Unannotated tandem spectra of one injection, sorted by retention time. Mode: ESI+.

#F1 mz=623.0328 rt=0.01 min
623.0338: 92
558.0148: 18
541.0054: 11
540.0052: 100
478.9892: 10
477.9886: 17
475.9907: 22
455.9890: 21
416.9600: 13
415.9740: 19
413.9901: 25
395.9696: 12
373.9672: 10
352.0215: 16
351.9545: 12
349.9583: 11
331.9540: 12
329.9539: 19
289.9441: 16
246.9821: 15
227.9320: 11
134.9967: 10

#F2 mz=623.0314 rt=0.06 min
623.0291: 100
558.0167: 11
541.0133: 16
540.0051: 69
495.5491: 9
489.6768: 10
477.9894: 28
477.0207: 10
475.9916: 14
455.9904: 27
451.8378: 9
393.9733: 11
392.9846: 10
353.9503: 9
352.9450: 10
333.9543: 14
329.9556: 11
291.9308: 16
287.9435: 10
176.9754: 9
125.9921: 17
103.0060: 9

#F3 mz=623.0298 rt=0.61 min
623.0334: 100
558.0177: 40
541.0087: 16
540.0059: 65
506.2713: 13
478.9679: 15
477.9858: 41
475.9981: 13
455.9844: 27
436.2768: 11
415.9723: 10
413.9759: 15
393.9749: 16
379.8401: 10
369.1386: 11
353.9569: 10
331.9630: 21
329.9514: 9
310.0218: 10
269.9318: 11
267.1401: 11
167.9995: 10

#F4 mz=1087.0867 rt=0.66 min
924.0191: 8
923.0081: 30
922.0101: 100
864.8143: 2
852.6572: 3
782.1274: 3
775.1439: 3
204.0422: 2
188.0688: 2
167.0846: 4
166.0863: 21
120.0803: 4

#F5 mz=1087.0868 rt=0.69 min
924.0107: 5
923.0126: 27
922.0096: 100
636.8677: 2
188.0688: 6
167.0894: 6
166.0854: 28
120.0821: 6

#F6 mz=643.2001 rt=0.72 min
487.2231: 4
460.1025: 4
459.2586: 3
437.2656: 4
383.1880: 3
335.6676: 3
323.0632: 6
232.1084: 4
225.0896: 4
221.0914: 5
215.1400: 6
206.0996: 11
205.0971: 36
189.0741: 14
188.0703: 100
173.0886: 4
159.0900: 6
146.0594: 17
135.0245: 4
112.0470: 3
86.0944: 4
81.0317: 5

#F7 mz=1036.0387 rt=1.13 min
949.4244: 7
946.0000: 9
945.0008: 20
944.1423: 9
943.9980: 100
943.7610: 12
926.6790: 10
926.3583: 7
922.0072: 7
905.7222: 7
843.8166: 7
841.6872: 9
794.6858: 15
726.9540: 11
644.0213: 7
454.9999: 7
321.1544: 7
249.0577: 8
225.0967: 6
215.0707: 8
177.0073: 11
115.0367: 43

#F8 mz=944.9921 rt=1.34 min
945.0026: 100
942.9127: 41
929.4952: 48
832.6690: 59
809.7411: 45
796.7391: 52
757.7649: 48
717.7862: 41
698.8519: 78
693.7534: 59
686.8072: 41
678.7562: 77
649.6789: 55
631.9813: 51
524.9443: 66
445.8369: 51
411.9340: 73
354.1096: 60
351.1271: 47
266.0885: 58
246.9916: 79

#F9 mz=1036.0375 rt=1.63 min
944.9949: 37
943.9931: 100
941.5086: 7
938.6379: 8
922.9910: 6
921.9828: 7
861.5259: 7
838.9901: 8
826.7764: 6
814.8793: 6
782.5219: 7
776.6829: 8
764.0483: 6
714.5991: 7
654.9789: 7
650.7936: 6
596.7602: 6
526.4953: 13
430.7017: 8
116.0378: 7
115.0368: 31
112.8945: 8

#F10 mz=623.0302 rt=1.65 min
623.0283: 100
558.0162: 54
541.0156: 21
540.0071: 89
478.0632: 14
477.9881: 52
475.9895: 48
470.1382: 13
455.9887: 28
415.9719: 21
413.9713: 31
393.9685: 61
353.0216: 19
351.9637: 14
333.9395: 13
331.9531: 18
311.9519: 14
309.9745: 13
292.9212: 18
289.9480: 19
243.9424: 14
142.0217: 13

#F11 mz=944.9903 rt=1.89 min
944.9912: 100
928.2163: 19
927.5684: 34
917.3049: 14
850.1801: 22
834.9874: 24
818.9131: 17
792.7366: 23
781.7158: 19
772.7822: 15
764.8013: 18
759.6699: 15
730.6351: 30
725.3039: 38
694.0043: 21
691.7595: 27
674.7119: 22
597.8290: 19
587.9212: 24
545.9316: 27
538.5994: 23
328.9276: 47

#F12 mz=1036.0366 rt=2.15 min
946.0644: 4
946.0107: 9
945.9543: 5
945.0620: 4
944.9928: 24
944.1870: 6
943.9894: 100
943.1379: 6
923.2689: 4
922.0511: 8
880.9116: 4
874.0222: 6
871.6965: 5
824.5887: 7
787.3895: 5
600.0912: 6
527.0228: 6
454.8726: 5
365.1012: 7
277.1679: 4
115.0357: 28
112.8945: 7

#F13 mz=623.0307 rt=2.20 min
623.0292: 100
580.8187: 14
558.0195: 69
540.9966: 13
540.0094: 82
526.9131: 13
485.9230: 13
479.0242: 13
477.9874: 44
475.9909: 25
457.9868: 17
455.9874: 34
415.9751: 18
413.9750: 26
395.9599: 14
393.9728: 35
354.9102: 12
351.9641: 18
331.8180: 13
252.9280: 14
246.9320: 12
90.0151: 13

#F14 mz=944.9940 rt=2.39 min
944.9974: 100
932.4791: 14
921.9952: 21
898.0154: 16
837.0684: 37
830.6451: 25
814.7264: 14
768.4837: 15
768.0044: 24
765.0215: 24
740.0416: 15
727.6884: 18
700.8290: 21
635.4088: 31
624.7558: 15
617.1324: 25
584.7397: 25
560.7122: 19
551.7250: 30
477.8635: 23
249.0703: 26
215.0668: 24

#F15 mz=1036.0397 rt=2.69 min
974.1757: 11
946.0096: 10
945.0713: 10
944.9926: 40
943.9848: 100
923.7463: 15
893.0303: 9
753.1151: 9
741.1884: 13
677.4462: 12
582.3099: 10
554.1510: 9
531.2251: 11
527.8447: 11
527.0549: 11
526.5225: 18
490.1522: 10
473.9909: 10
471.2251: 9
421.2452: 9
257.0706: 10
115.0321: 19

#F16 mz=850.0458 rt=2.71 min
809.0055: 18
808.1631: 15
808.1066: 9
808.0023: 100
790.8068: 12
716.9976: 12
708.0250: 13
683.0917: 14
672.1067: 9
651.1283: 11
594.0681: 10
516.2537: 12
457.3093: 10
433.9255: 11
403.0735: 12
385.1505: 11
352.0586: 14
238.9386: 13
229.0566: 9
161.0553: 10
136.0589: 12
134.0307: 13

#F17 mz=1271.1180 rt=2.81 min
1098.8060: 10
1045.1613: 13
858.1628: 13
846.2088: 19
765.3458: 13
569.1262: 11
503.0916: 14
352.1230: 17
351.2548: 10
351.1173: 28
350.3116: 10
350.1154: 100
349.2669: 11
347.3008: 10
333.0903: 12
236.0591: 14
193.0441: 10
192.0448: 16
174.0529: 20
160.0415: 20
106.0627: 15
81.0252: 11

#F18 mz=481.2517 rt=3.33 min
471.2940: 9
445.1736: 9
442.2384: 8
408.1821: 18
295.1936: 9
255.1300: 8
253.1244: 15
252.1176: 100
225.1353: 9
224.0777: 9
208.0764: 10
185.8342: 8
185.1573: 8
150.0223: 8
147.1100: 8
139.0348: 21
138.0533: 8
135.0591: 8
131.0010: 14
129.1010: 16
118.0615: 8
86.0972: 8

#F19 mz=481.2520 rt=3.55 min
444.2391: 3
372.0738: 3
329.6600: 3
298.1486: 3
279.0742: 3
274.1021: 5
267.0102: 3
256.1479: 3
253.1258: 16
252.1210: 100
248.7755: 4
235.2596: 3
234.1450: 3
213.0987: 3
171.0781: 4
165.8023: 4
165.0634: 3
144.0792: 3
139.0386: 16
133.9893: 3
104.1065: 3
99.0521: 4

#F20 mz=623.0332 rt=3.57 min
623.0310: 88
592.3061: 11
559.0107: 10
558.0124: 32
541.0160: 17
540.0026: 100
477.9907: 16
475.9922: 26
421.2330: 11
415.9775: 17
413.9756: 23
413.8930: 16
412.0671: 10
391.9727: 11
287.9471: 12
279.9216: 11
274.9332: 17
266.1014: 12
265.9393: 11
189.0867: 12
148.8536: 10
134.0469: 11

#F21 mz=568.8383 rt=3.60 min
554.3381: 29
506.2488: 16
504.7560: 17
485.2748: 16
468.2406: 22
457.2684: 18
437.2025: 16
348.7041: 18
328.2610: 16
328.2204: 36
326.1969: 17
277.1480: 17
246.1362: 16
232.1176: 17
231.1122: 38
230.1140: 100
226.1139: 29
213.0853: 20
169.1308: 39
151.0027: 19
129.1027: 23
83.0145: 17

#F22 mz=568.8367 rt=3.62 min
566.2563: 13
527.9130: 14
495.2557: 14
469.2325: 16
468.2352: 16
437.1958: 15
409.2037: 20
391.1936: 22
342.1777: 14
338.1704: 13
329.1775: 20
328.2179: 24
304.1161: 14
300.1598: 13
286.0945: 22
231.1173: 44
230.1129: 100
213.0835: 25
184.1120: 17
169.1328: 24
167.0228: 13
133.0619: 18

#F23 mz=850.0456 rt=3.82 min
850.0472: 14
835.8267: 15
807.9966: 100
662.4381: 15
626.8345: 20
605.6654: 17
577.9100: 22
565.0511: 19
495.0053: 14
453.0304: 15
446.1391: 18
413.1411: 16
399.0200: 19
393.1819: 17
381.2090: 17
377.0461: 16
368.9019: 34
355.0790: 18
355.0490: 14
262.1053: 15
199.1449: 16
193.1096: 16

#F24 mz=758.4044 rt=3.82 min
758.4128: 9
589.2969: 14
588.3015: 23
567.3358: 9
492.2538: 9
468.9797: 9
423.2059: 10
391.2017: 8
387.2378: 13
384.2307: 9
363.1743: 9
346.2051: 8
345.1780: 14
344.1822: 100
273.1562: 9
245.1308: 11
227.1892: 11
227.1023: 21
217.1343: 16
201.1134: 10
155.0973: 10
120.0832: 10

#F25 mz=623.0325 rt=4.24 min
623.0294: 100
594.0053: 20
558.0166: 21
540.0071: 94
533.2338: 13
518.0124: 16
498.0083: 14
479.0042: 18
477.9911: 61
458.1771: 13
455.9859: 15
436.9122: 14
415.9967: 16
415.9698: 22
403.8803: 14
393.9723: 31
353.9728: 14
292.9152: 13
277.1084: 15
227.9328: 14
169.1310: 14
121.9946: 14

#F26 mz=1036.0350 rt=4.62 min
945.9821: 26
945.0616: 12
944.9996: 25
943.9872: 100
921.9946: 13
919.0032: 18
912.2302: 13
857.4346: 12
829.4189: 13
821.0873: 12
820.4438: 13
759.5765: 13
750.7543: 12
708.3158: 13
638.2276: 13
473.2854: 13
277.1579: 12
147.0834: 13
131.0123: 16
116.0377: 13
115.0367: 43
84.0446: 15

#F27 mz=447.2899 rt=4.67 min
447.2920: 100
445.2869: 11
445.1946: 14
431.2365: 11
398.2388: 11
387.0606: 12
385.3378: 11
355.1200: 11
303.2085: 11
281.9005: 12
266.9970: 11
260.9030: 11
238.9724: 10
189.0292: 10
164.9280: 10
163.0696: 12
149.0136: 11
139.1110: 15
136.0612: 13
134.0951: 15
133.0636: 10
129.0674: 11

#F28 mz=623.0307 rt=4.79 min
623.0328: 100
569.6342: 19
558.0217: 20
540.0024: 78
478.9752: 25
477.9895: 96
457.9828: 17
456.9906: 21
455.9856: 23
431.9816: 19
415.9750: 18
393.9664: 24
331.9560: 47
301.2387: 18
291.9300: 17
290.9230: 26
256.9431: 16
244.9183: 17
221.9789: 17
199.0609: 17
120.0831: 17
114.0379: 18

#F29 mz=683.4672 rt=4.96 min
597.6635: 10
503.3054: 14
429.0994: 11
398.0645: 13
391.1266: 15
388.2046: 10
368.1345: 13
355.2388: 10
354.2351: 19
353.2292: 100
351.2186: 11
292.1515: 11
288.9561: 12
276.1626: 10
265.1358: 10
176.1302: 11
175.0370: 10
147.0834: 11
137.0740: 10
124.0804: 13
106.9633: 15
89.0577: 14

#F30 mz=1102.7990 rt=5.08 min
1099.8396: 5
1027.8871: 5
603.9145: 5
580.9009: 5
573.2452: 5
565.8927: 5
564.8914: 24
563.8948: 15
562.8966: 100
561.8958: 15
560.8984: 38
544.9100: 5
543.9106: 6
542.9110: 29
541.9195: 10
540.9138: 23
540.7092: 5
538.9192: 6
500.9132: 5
493.2725: 5
482.9370: 6
263.1455: 4

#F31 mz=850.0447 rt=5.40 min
809.9948: 14
808.9977: 19
808.7512: 13
807.9958: 100
762.1919: 14
741.0526: 15
518.1568: 16
506.8928: 15
483.1662: 20
430.8625: 13
400.8257: 13
400.1693: 13
387.1989: 12
354.2139: 15
306.0778: 16
213.0985: 16
201.1133: 13
185.0897: 14
183.1126: 15
135.0752: 13
117.0893: 12
98.9729: 13

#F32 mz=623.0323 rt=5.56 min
623.0305: 100
621.4197: 100
611.8647: 18
610.5574: 18
559.0163: 15
558.0160: 28
540.0068: 68
539.9243: 15
477.9894: 28
438.2889: 16
415.9728: 31
395.9660: 18
393.9719: 20
369.2225: 13
351.9637: 14
349.9662: 17
342.1337: 13
326.0426: 13
282.2812: 13
267.9920: 18
185.1060: 14
99.9961: 15

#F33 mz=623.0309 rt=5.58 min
623.0310: 100
621.4861: 12
621.4182: 74
558.0149: 20
556.9150: 9
540.9951: 14
540.0052: 42
497.9948: 9
477.9880: 25
476.0116: 15
420.2338: 9
416.9639: 9
415.9807: 11
413.9818: 9
408.2865: 9
329.9486: 11
311.9589: 10
301.1835: 9
278.8516: 10
269.9331: 9
242.2780: 9
194.1302: 10

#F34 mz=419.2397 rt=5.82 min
419.2417: 100
417.2437: 9
416.2252: 12
376.2221: 11
375.1163: 11
325.1670: 10
302.1915: 11
269.1025: 9
268.1186: 9
261.1372: 10
239.0767: 11
222.1920: 9
221.1739: 10
220.9345: 12
207.1053: 10
182.0811: 14
180.9776: 14
146.9725: 11
145.0461: 10
135.0382: 10
119.0853: 12
110.0693: 11

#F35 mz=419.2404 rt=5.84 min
419.2404: 100
404.2156: 7
361.2483: 9
351.1601: 9
332.1330: 9
329.2122: 10
304.1506: 8
295.1354: 9
292.9777: 9
289.1488: 7
287.9940: 8
253.0702: 9
221.0114: 10
191.1614: 8
190.0773: 16
183.1045: 11
177.0838: 7
176.1064: 9
162.9706: 7
147.1123: 8
122.1087: 7
105.0741: 8

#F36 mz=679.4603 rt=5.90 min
679.4569: 100
659.2641: 11
622.0223: 13
532.3019: 11
510.1157: 10
429.0159: 14
406.0201: 10
405.1794: 11
401.0605: 10
389.1281: 12
361.1350: 10
352.2114: 11
339.1178: 12
333.1808: 12
308.7719: 12
295.1047: 10
264.3078: 15
226.1595: 13
184.0729: 11
175.1370: 10
125.0988: 10
118.0917: 11

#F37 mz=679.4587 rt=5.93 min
679.4575: 100
587.0438: 11
545.2301: 11
491.2834: 12
487.3523: 10
468.7510: 11
456.0219: 10
434.2607: 11
423.1849: 12
383.9847: 13
359.1431: 11
350.9478: 10
343.2079: 13
343.1342: 14
315.1971: 10
306.9825: 12
283.1533: 14
265.1357: 10
248.9382: 14
233.1723: 12
227.0212: 12
165.0683: 15

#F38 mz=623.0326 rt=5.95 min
623.0310: 100
613.2811: 24
559.0278: 27
558.0104: 31
540.0103: 96
477.9889: 32
457.9980: 20
455.9854: 20
455.9792: 25
451.1069: 19
415.7834: 23
414.9447: 19
413.9776: 24
394.7636: 19
371.9737: 20
352.9467: 19
342.2107: 20
292.9232: 24
245.1525: 21
206.9710: 21
186.1377: 18
157.1048: 19

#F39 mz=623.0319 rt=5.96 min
623.0280: 100
558.0092: 21
541.1022: 15
540.0045: 75
478.9913: 22
477.9902: 27
455.9911: 27
436.9533: 15
423.1726: 15
415.9613: 24
413.9761: 26
393.9640: 21
391.9735: 15
368.7181: 18
353.0176: 16
313.2028: 14
309.9521: 16
307.1588: 16
297.1811: 15
199.1180: 18
129.0764: 18
125.9945: 16

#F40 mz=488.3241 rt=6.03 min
488.3281: 100
485.3401: 33
445.3085: 40
442.3678: 37
391.2838: 31
384.2263: 45
370.2163: 43
310.1707: 36
306.1786: 41
305.1568: 42
285.1337: 37
278.1415: 45
271.1674: 45
269.1450: 41
258.9479: 39
241.0634: 32
176.9859: 33
166.9817: 42
138.9820: 38
138.0696: 37
136.1075: 33
125.8693: 43

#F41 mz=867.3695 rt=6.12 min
806.3276: 3
606.5362: 3
605.5770: 3
493.3523: 3
461.1219: 3
456.1613: 3
455.1658: 11
454.2257: 5
454.1713: 28
453.9064: 3
453.2292: 4
453.1673: 100
438.1951: 7
437.1886: 20
391.8662: 3
377.2024: 4
352.9842: 3
346.0496: 3
317.9632: 3
278.2246: 3
154.1283: 3
58.0407: 3

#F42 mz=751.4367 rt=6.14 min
714.3652: 5
686.9837: 5
624.0004: 5
439.1964: 10
438.1979: 40
437.1940: 100
436.2143: 5
431.4322: 5
357.1537: 5
339.2423: 5
338.2362: 8
337.2754: 5
337.2327: 12
335.2123: 6
304.9139: 6
286.1585: 5
274.1381: 5
266.0526: 4
245.0800: 6
227.0662: 5
213.1885: 5
165.8790: 5

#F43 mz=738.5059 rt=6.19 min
738.5035: 72
725.1753: 12
599.2587: 15
530.0115: 13
464.7830: 12
461.1944: 12
438.2968: 18
438.2005: 44
437.2677: 18
437.1940: 100
428.2793: 15
419.9975: 13
415.2406: 13
335.2269: 16
329.7031: 13
317.1662: 13
300.0840: 15
295.1697: 12
286.1518: 12
234.1783: 12
184.0770: 16
148.1195: 12

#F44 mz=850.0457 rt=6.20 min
810.9853: 13
809.0007: 13
807.9983: 60
756.0414: 11
723.1157: 15
641.4105: 12
498.1678: 13
438.1963: 43
437.2570: 11
437.1923: 100
415.2032: 11
399.0369: 12
359.0528: 11
319.2263: 13
239.0185: 14
223.0493: 12
206.9682: 11
193.2421: 14
184.0742: 15
175.9957: 12
149.0451: 14
119.0847: 14

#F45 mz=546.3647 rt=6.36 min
546.3704: 100
507.4702: 14
503.3164: 15
503.1091: 14
498.4915: 14
475.1987: 16
460.9765: 15
437.1862: 16
426.1755: 14
415.2242: 14
383.2023: 13
382.8366: 13
378.3922: 16
358.1530: 13
338.1126: 13
279.1500: 13
276.1956: 13
255.8607: 13
200.0322: 13
124.0782: 16
115.0377: 18
89.0588: 14

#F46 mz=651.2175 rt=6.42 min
555.2883: 12
514.8770: 12
505.1489: 11
391.1700: 11
371.1614: 12
340.1839: 14
339.2482: 12
338.2033: 12
338.1046: 27
337.7136: 13
337.2681: 13
337.2355: 18
337.1643: 12
337.1040: 100
336.2186: 11
335.2209: 61
333.2389: 14
313.2803: 12
287.0301: 13
276.0041: 12
266.2569: 10
156.9892: 13

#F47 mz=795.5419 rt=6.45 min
795.5426: 100
782.1940: 6
776.3951: 6
739.3009: 9
736.3905: 5
736.3365: 6
655.5643: 5
611.2432: 8
506.3115: 5
453.1851: 6
400.2690: 6
387.1898: 5
370.1246: 5
337.1077: 5
309.2334: 5
301.9638: 5
286.9898: 5
197.1303: 6
193.0847: 5
177.1342: 7
163.1459: 5
145.0056: 5

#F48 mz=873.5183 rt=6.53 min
689.6583: 20
613.3314: 17
599.3268: 14
597.3350: 21
596.3311: 46
595.3307: 100
595.2784: 19
594.2590: 10
557.1402: 11
543.3278: 20
542.3173: 17
539.2678: 12
483.2536: 12
406.2926: 11
354.1653: 12
353.1630: 19
353.0439: 10
335.1458: 10
322.2952: 11
282.2777: 14
161.0679: 13
104.1089: 16

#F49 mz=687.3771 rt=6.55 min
595.3314: 13
483.2448: 9
456.2003: 11
427.2144: 10
413.2684: 11
410.1940: 36
409.1895: 100
409.1102: 10
409.0539: 10
396.1868: 9
372.1616: 9
371.1656: 12
353.1622: 19
335.2171: 20
335.1556: 19
333.1917: 11
323.1680: 10
317.1431: 13
289.0340: 9
282.2828: 18
245.7402: 11
189.0154: 9

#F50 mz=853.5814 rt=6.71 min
853.5831: 100
809.0022: 17
807.9996: 26
674.3034: 15
641.2238: 14
599.5211: 13
565.2536: 14
519.3268: 18
518.3239: 22
477.2721: 13
459.2336: 12
450.1953: 14
341.3065: 13
337.2788: 16
337.2314: 14
264.2430: 13
184.0709: 15
175.1290: 12
171.1091: 12
115.0782: 12
105.1067: 15
104.1053: 17

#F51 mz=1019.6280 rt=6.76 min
1019.6129: 12
995.0457: 10
977.2053: 8
722.3408: 7
713.3984: 7
594.1794: 8
568.2542: 10
544.3349: 8
519.3337: 15
519.0532: 13
518.8313: 7
518.3176: 46
501.2872: 9
497.3449: 28
496.5097: 9
496.3380: 100
479.3307: 15
478.2935: 9
463.2157: 8
397.3232: 8
299.2478: 9
104.1064: 10

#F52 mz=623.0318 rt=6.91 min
623.0282: 100
558.0157: 21
540.0077: 29
524.2992: 13
477.9862: 26
475.9897: 16
415.9756: 16
414.9654: 13
393.9732: 14
391.9767: 14
376.2433: 81
372.1888: 19
341.2973: 20
338.2365: 14
290.0001: 14
283.0246: 13
226.8687: 14
201.9685: 18
168.1037: 14
159.0260: 14
123.1191: 13
97.8922: 14

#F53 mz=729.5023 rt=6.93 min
591.5312: 2
573.0837: 2
485.2596: 2
457.0712: 3
436.1686: 2
398.0091: 2
380.2285: 3
379.2060: 5
378.2507: 2
377.2464: 21
376.2446: 100
356.9090: 3
341.2994: 2
329.1727: 2
265.0938: 3
264.1255: 3
223.0879: 2
215.8262: 2
202.1096: 2
184.0713: 11
106.1098: 3
97.0639: 2

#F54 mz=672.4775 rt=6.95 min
591.0534: 13
485.2616: 15
435.1272: 14
389.2852: 11
379.2087: 16
378.2518: 17
377.2473: 30
376.2475: 100
375.2937: 11
365.1939: 13
335.2596: 12
322.2703: 16
320.2275: 30
319.2242: 23
301.2111: 22
267.1367: 12
263.0780: 14
237.1138: 12
184.0762: 15
168.0701: 13
133.0934: 14
104.1126: 15

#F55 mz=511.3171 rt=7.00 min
483.3001: 13
355.2209: 11
344.2472: 10
339.2865: 12
300.1837: 11
282.9660: 10
270.1079: 10
268.1607: 15
267.1570: 100
267.1203: 10
244.1161: 10
228.2359: 10
184.0730: 26
177.0917: 17
167.9783: 10
155.0378: 10
141.0071: 11
111.0769: 10
107.0497: 11
106.0727: 12
104.1033: 10
93.0695: 10

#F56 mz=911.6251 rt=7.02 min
911.6254: 100
666.4960: 11
499.1843: 12
490.2877: 11
479.2635: 13
477.2203: 13
467.2174: 19
467.1940: 16
464.4445: 13
453.2628: 11
440.2924: 11
339.2899: 13
292.2195: 12
287.0200: 12
283.0269: 11
282.2744: 14
263.2360: 14
218.1219: 11
175.1334: 18
135.0036: 13
131.8282: 11
117.0980: 14

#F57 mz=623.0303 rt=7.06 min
623.0328: 85
621.4460: 18
558.0055: 19
540.0079: 68
477.9749: 39
461.2578: 24
455.9915: 34
443.2527: 58
414.0628: 25
393.9746: 20
372.9408: 18
357.0541: 26
349.9657: 19
342.3086: 43
341.3058: 73
335.2138: 27
290.9230: 29
283.0178: 100
265.0084: 40
226.9765: 19
184.0661: 26
176.9936: 28

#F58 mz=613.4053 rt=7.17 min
556.2584: 8
439.2252: 8
373.2899: 8
338.2179: 9
337.1731: 11
322.2422: 23
321.2396: 63
319.2502: 12
318.2078: 17
317.2104: 25
317.1509: 30
316.1598: 24
315.1563: 100
300.1666: 8
258.0786: 8
242.2822: 11
222.1558: 10
188.1337: 8
165.1373: 8
143.0849: 11
139.1157: 9
109.0665: 10

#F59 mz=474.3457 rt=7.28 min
415.9822: 70
367.3570: 63
365.1336: 57
328.7329: 61
326.9800: 61
313.2875: 56
301.2215: 61
290.9128: 60
237.1139: 96
223.1295: 86
220.1376: 63
207.0712: 57
185.1220: 65
184.0662: 65
172.9865: 58
169.0456: 56
157.1272: 85
117.0907: 93
108.9689: 61
108.0846: 100
97.9532: 60
87.0433: 55

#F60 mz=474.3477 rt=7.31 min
468.1965: 36
457.3138: 38
437.0785: 36
430.2729: 35
422.2142: 62
300.2112: 47
243.1080: 35
233.1774: 40
202.1085: 49
199.1674: 44
184.0734: 46
181.9177: 39
177.0878: 39
157.1192: 38
147.1125: 34
134.0722: 36
131.0898: 37
117.0893: 96
117.0701: 41
113.0614: 37
108.0868: 100
99.0789: 34

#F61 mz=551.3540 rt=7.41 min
551.3525: 100
489.2815: 10
448.3416: 10
446.1804: 10
443.2380: 10
380.1654: 10
359.0491: 10
358.2096: 11
336.2357: 10
333.1772: 10
321.9527: 10
315.1232: 9
312.1836: 10
251.1828: 12
246.0613: 10
242.2872: 26
184.0734: 12
181.0285: 11
167.9799: 10
159.0710: 11
134.0882: 10
104.1059: 12

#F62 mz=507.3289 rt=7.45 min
507.3279: 100
461.2594: 22
453.1020: 8
409.2751: 9
388.2347: 9
367.3215: 24
351.1602: 8
346.6600: 10
341.3031: 14
320.3141: 8
262.1052: 8
218.1101: 9
199.0943: 8
177.0918: 8
138.0486: 10
136.0510: 10
131.0047: 8
124.0184: 9
122.1087: 9
94.0733: 8
94.0463: 12
87.1007: 9

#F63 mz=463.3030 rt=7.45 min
463.3013: 100
448.2448: 9
405.2235: 8
378.0676: 8
377.1976: 13
354.1466: 9
337.1466: 9
336.9980: 9
311.0466: 9
305.1638: 9
294.1358: 9
292.0225: 10
274.9352: 9
254.1688: 9
206.0541: 11
174.1309: 9
168.0417: 9
164.9816: 8
137.0275: 9
127.0317: 8
121.0260: 8
111.0413: 9

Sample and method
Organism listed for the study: Homo sapiens
MS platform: maXis
Preparation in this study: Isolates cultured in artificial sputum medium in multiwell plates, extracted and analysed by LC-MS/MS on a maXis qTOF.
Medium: artificial sputum medium
Material: culture
Study: CF Strains ASM Media
